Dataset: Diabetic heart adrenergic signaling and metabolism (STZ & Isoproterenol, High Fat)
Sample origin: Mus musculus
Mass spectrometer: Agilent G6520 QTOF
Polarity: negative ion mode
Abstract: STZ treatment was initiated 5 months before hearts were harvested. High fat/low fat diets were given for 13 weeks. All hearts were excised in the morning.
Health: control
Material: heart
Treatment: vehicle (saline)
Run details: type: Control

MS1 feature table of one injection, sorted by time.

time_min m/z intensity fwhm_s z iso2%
3.46 283.122 9.9e2 10 - -
3.46 112.045 8.7e2 21 - -
3.48 294.054 1.1e3 14 - -
3.48 641.530 9.7e2 5 - -
3.48 637.187 8.7e2 68 - -
3.48 851.476 8.4e2 18 - -
3.50 838.503 4.0e3 35 - -
3.50 315.124 1.4e3 11 - -
3.50 602.282 1.1e3 11 - -
3.50 775.502 1.0e3 4 - -
3.50 644.295 9.2e2 25 - -
3.50 465.129 8.7e2 7 - -
3.50 702.248 7.9e2 27 - -
3.51 383.281 3.3e3 12 - -
3.51 849.478 1.3e3 29 - -
3.51 381.266 1.2e3 9 - -
3.51 92.922 1.2e3 38 - -
3.51 872.519 8.3e2 61 - -
3.51 215.153 8.1e2 7 - -
3.53 743.453 1.9e3 15 - -
3.53 258.061 1.5e3 12 - -
3.53 283.018 1.2e3 30 - -
3.53 772.490 9.3e2 23 - -
3.53 246.040 8.0e2 31 - -
3.55 862.528 3.3e3 33 1 -
3.55 839.505 2.3e3 46 - -
3.55 110.029 1.4e3 34 - -
3.55 289.050 1.1e3 5 - -
3.55 411.311 9.8e2 11 - -
3.55 253.083 9.5e2 9 - -
3.56 165.068 3.6e3 70 - -
3.58 384.284 1.1e3 10 - -
3.58 818.607 9.1e2 16 - -
3.60 385.293 1.9e3 13 - -
3.60 258.065 1.4e3 16 - -
3.60 616.441 1.3e3 14 - -
3.60 600.214 1.1e3 30 - -
3.60 744.456 1.1e3 14 - -
3.60 353.114 9.6e2 16 - -
3.61 209.073 1.6e3 15 - -
3.63 343.250 4.3e3 14 1 -
3.63 222.088 2.0e3 56 - -
3.63 415.217 8.2e2 10 - -
3.65 212.969 2.6e3 14 - -
3.65 325.296 1.1e3 9 - -
3.66 271.096 9.7e2 7 - -
3.66 858.503 9.2e2 28 - -
3.68 114.025 2.7e3 28 - -
3.68 360.284 2.4e3 18 - -
3.68 733.373 1.7e3 16 1 -
3.68 286.246 1.3e3 12 - -
3.68 735.383 1.2e3 14 - -
3.68 149.125 1.0e3 15 - -
3.68 345.264 9.9e2 10 - -
3.68 163.140 8.0e2 8 - -
3.70 229.185 3.5e3 17 1 -
3.70 135.110 3.0e3 15 - -
3.70 361.294 1.5e3 13 - -
3.70 875.532 1.3e3 32 1 -
3.70 215.158 1.2e3 24 - -
3.70 163.066 1.0e3 14 - -
3.71 409.221 3.5e3 16 1 62
3.71 679.446 1.8e3 12 - -
3.71 986.565 1.4e3 21 - -
3.71 678.435 1.3e3 12 - -
3.71 121.095 1.3e3 18 - -
3.71 167.098 8.5e2 17 - -
3.73 511.306 2.3e3 17 1 -
3.73 349.202 2.2e3 14 - -
3.73 795.503 2.1e3 7 - -
3.73 177.156 1.7e3 20 - -
3.73 681.461 1.2e3 14 - -
3.73 959.614 1.1e3 25 1 -
3.73 153.084 1.1e3 19 - -
3.73 283.100 1.1e3 8 - -
3.73 161.125 1.0e3 17 - -
3.73 539.273 9.3e2 13 - -
3.73 768.499 9.0e2 17 - -
3.75 175.140 2.6e3 17 - -
3.75 249.173 1.8e3 15 - -
3.75 219.128 1.6e3 14 - -
3.75 822.523 1.2e3 21 - -
3.75 147.110 9.2e2 14 - -
3.75 813.498 9.1e2 11 - -
3.75 401.151 8.6e2 7 - -
3.75 802.488 8.6e2 34 - -
3.76 336.285 3.8e3 17 - -
3.76 677.432 2.9e3 11 - -
3.76 861.520 2.1e3 30 - -
3.76 193.113 1.7e3 16 - -
3.76 619.458 1.6e3 24 - -
3.76 95.008 1.2e3 36 - -
3.76 680.447 1.1e3 13 - -
3.76 388.191 1.1e3 4 - -
3.76 413.229 1.0e3 8 - -
3.76 401.157 9.8e2 9 - -
3.76 395.213 9.5e2 17 - -
3.78 367.215 4.4e3 23 - -
3.78 319.249 3.8e3 15 - -
3.78 310.138 2.9e3 35 - -
3.78 828.515 2.0e3 53 1 -
3.78 775.432 1.4e3 14 - -
3.78 987.571 9.1e2 22 - -
3.78 221.144 8.8e2 12 - -
3.80 389.202 1.1e3 12 - -
3.80 655.448 1.0e3 9 - -
3.80 397.316 9.3e2 15 - -
3.80 359.105 8.4e2 45 - -
3.81 860.517 3.4e3 49 - -
3.81 387.191 3.1e3 5 - -
3.81 900.545 2.3e3 50 - -
3.81 1159.942 1.2e3 19 - -
3.83 629.435 1.4e3 10 - -
3.83 653.431 1.1e3 8 - -
3.83 368.218 1.1e3 4 - -
3.83 313.203 1.0e3 7 - -
3.83 422.214 8.4e2 9 - -
3.85 631.449 1.7e3 11 - -
3.85 320.254 1.0e3 12 - -
3.85 869.511 9.9e2 12 - -
3.85 171.095 8.7e2 15 - -
3.86 1137.794 1.2e3 11 - -
3.86 633.465 1.1e3 9 - -
3.86 632.462 9.3e2 5 - -
3.88 259.231 4.4e3 16 - -
3.88 485.294 2.9e3 18 1 -
3.88 231.201 1.6e3 16 - -
3.88 923.463 1.2e3 21 - -
3.88 120.032 1.1e3 37 - -
3.89 605.434 2.0e3 12 1 -
3.89 796.498 1.7e3 39 - -
3.91 618.455 3.8e3 27 - -
3.91 1138.806 3.6e3 16 1 40
3.91 588.448 2.9e3 23 1 -
3.91 489.325 2.0e3 9 - -
3.91 405.250 1.1e3 9 - -
3.93 874.529 2.4e3 53 - -
3.93 345.237 2.3e3 13 - -
3.93 607.448 2.1e3 11 - -
3.93 71.010 1.1e3 20 - -
3.93 592.844 9.3e2 20 - -
3.94 795.497 3.2e3 37 - -
3.94 1130.745 1.6e3 19 - -
3.94 299.249 1.5e3 9 - -
3.96 481.272 2.2e3 16 - -
3.96 286.258 2.2e3 9 - -
3.96 342.208 1.5e3 14 - -
3.98 815.512 3.7e3 49 - -
3.98 611.479 1.2e3 9 - -
3.99 363.311 3.8e3 13 1 -
3.99 585.465 3.5e3 14 1 -
3.99 289.204 3.0e3 11 - -
3.99 291.220 2.8e3 15 - -
4.01 821.503 3.4e3 24 - -
4.01 379.230 2.7e3 15 - -
4.01 794.526 1.7e3 22 - -
4.01 818.507 1.6e3 5 - -
4.01 369.106 1.5e3 14 - -
4.01 804.509 1.3e3 8 - -
4.01 101.018 1.2e3 16 - -
4.03 368.097 3.1e3 65 - -
4.03 822.517 2.2e3 35 - -
4.03 263.224 1.6e3 13 - -
4.03 373.228 1.6e3 12 - -
4.03 318.994 1.5e3 41 - -
4.03 850.495 1.4e3 22 - -
4.04 376.209 2.4e3 17 - -
4.04 901.549 1.7e3 47 - -
4.04 1038.825 1.5e3 6 1 -
4.04 443.114 1.5e3 11 - -
4.06 463.308 2.9e3 13 - -
4.06 745.477 2.9e3 25 - -
4.06 552.257 1.4e3 18 - -
4.06 802.545 1.4e3 6 - -
4.08 788.513 3.6e3 31 1 -
4.08 261.212 3.0e3 13 - -
4.08 1070.749 2.2e3 11 1 -
4.08 846.522 1.7e3 18 - -
4.08 1088.781 1.5e3 12 - -
4.08 71.010 1.4e3 24 - -
4.08 684.575 1.3e3 8 - -
4.09 271.225 4.1e3 9 - -
4.09 418.280 3.9e3 15 - -
4.09 143.028 2.2e3 48 - -
4.09 161.037 2.0e3 36 - -
4.09 491.293 1.9e3 11 - -
4.09 597.409 1.7e3 14 - -
4.09 640.521 1.6e3 34 - -
4.09 1037.824 1.6e3 15 - -
4.09 1059.750 1.5e3 9 - -
4.09 1066.810 1.5e3 12 - -
4.09 800.510 1.5e3 11 - -
4.11 592.344 1.8e3 27 2 -
4.11 333.201 1.6e3 4 - -
4.13 1106.745 2.8e3 13 1 -
4.13 457.267 2.4e3 9 - -
4.13 804.517 1.5e3 7 - -
4.14 784.466 4.2e3 24 1 -
4.14 557.435 4.1e3 9 1 -
4.14 1060.761 3.1e3 11 1 -
